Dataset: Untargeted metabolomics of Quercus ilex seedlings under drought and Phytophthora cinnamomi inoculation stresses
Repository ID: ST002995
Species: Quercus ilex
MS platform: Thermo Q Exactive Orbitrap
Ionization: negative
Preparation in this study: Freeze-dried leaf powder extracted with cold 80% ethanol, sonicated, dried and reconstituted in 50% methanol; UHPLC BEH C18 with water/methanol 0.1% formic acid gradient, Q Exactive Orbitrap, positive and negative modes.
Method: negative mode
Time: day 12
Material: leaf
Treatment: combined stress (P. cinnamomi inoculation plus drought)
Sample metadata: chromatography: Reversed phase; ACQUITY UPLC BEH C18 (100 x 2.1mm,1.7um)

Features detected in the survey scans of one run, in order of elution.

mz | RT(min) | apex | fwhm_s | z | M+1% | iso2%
922.532 | 6.83 | 3.5e6 | 5 | 1 | 63 | 22
199.097 | 6.83 | 2.6e6 | 4 | 1 | 11 | -
549.255 | 6.83 | 2.2e6 | 6 | 1 | 30 | -
501.177 | 6.83 | 1.9e6 | 3 | 1 | 23 | -
589.248 | 6.83 | 9.3e5 | 4 | 1 | 20 | -
185.118 | 6.83 | 8.0e5 | 6 | - | - | -
511.239 | 6.83 | 5.5e5 | 9 | - | - | -
613.229 | 6.84 | 1.5e6 | 3 | 1 | 40 | -
213.113 | 6.84 | 8.8e5 | 6 | - | - | -
603.245 | 6.84 | 8.5e5 | 4 | 1 | 26 | -
593.244 | 6.84 | 8.0e5 | 5 | - | - | -
489.104 | 6.84 | 7.4e5 | 4 | - | - | -
655.260 | 6.84 | 5.1e5 | 7 | 1 | 26 | -
495.164 | 6.86 | 3.5e6 | 4 | 1 | 21 | -
585.234 | 6.86 | 3.1e6 | 3 | 1 | 34 | -
459.186 | 6.86 | 1.8e6 | 4 | 1 | 23 | -
641.167 | 6.86 | 1.7e6 | 4 | 1 | 29 | -
581.316 | 6.86 | 1.5e6 | 3 | - | - | -
577.122 | 6.86 | 1.5e6 | 4 | 1 | 34 | -
631.240 | 6.86 | 1.4e6 | 4 | - | - | -
625.151 | 6.86 | 1.4e6 | 4 | 1 | 22 | -
965.387 | 6.86 | 1.2e6 | 3 | - | - | -
467.324 | 6.86 | 9.5e5 | 3 | - | - | -
498.169 | 6.86 | 6.6e5 | 5 | - | - | -
165.092 | 6.86 | 6.0e5 | 4 | - | - | -
639.249 | 6.86 | 5.0e5 | 3 | - | - | -
478.237 | 6.86 | 4.9e5 | 5 | - | - | -
604.109 | 6.86 | 4.6e5 | 3 | - | - | -
126.300 | 6.86 | 4.5e5 | 4 | - | - | -
591.138 | 6.87 | 1.9e6 | 4 | 1 | 36 | -
551.176 | 6.87 | 1.8e6 | 3 | - | - | -
569.166 | 6.87 | 8.5e5 | 3 | - | - | -
587.251 | 6.87 | 7.4e5 | 3 | - | - | -
561.291 | 6.87 | 7.2e5 | 3 | - | - | -
617.223 | 6.87 | 7.2e5 | 3 | - | - | -
643.277 | 6.87 | 7.0e5 | 3 | - | - | -
522.183 | 6.87 | 7.0e5 | 3 | 1 | 25 | -
547.203 | 6.87 | 5.9e5 | 6 | - | - | -
489.268 | 6.89 | 3.0e6 | 7 | 1 | 23 | -
421.280 | 6.89 | 2.7e6 | 7 | 1 | 23 | -
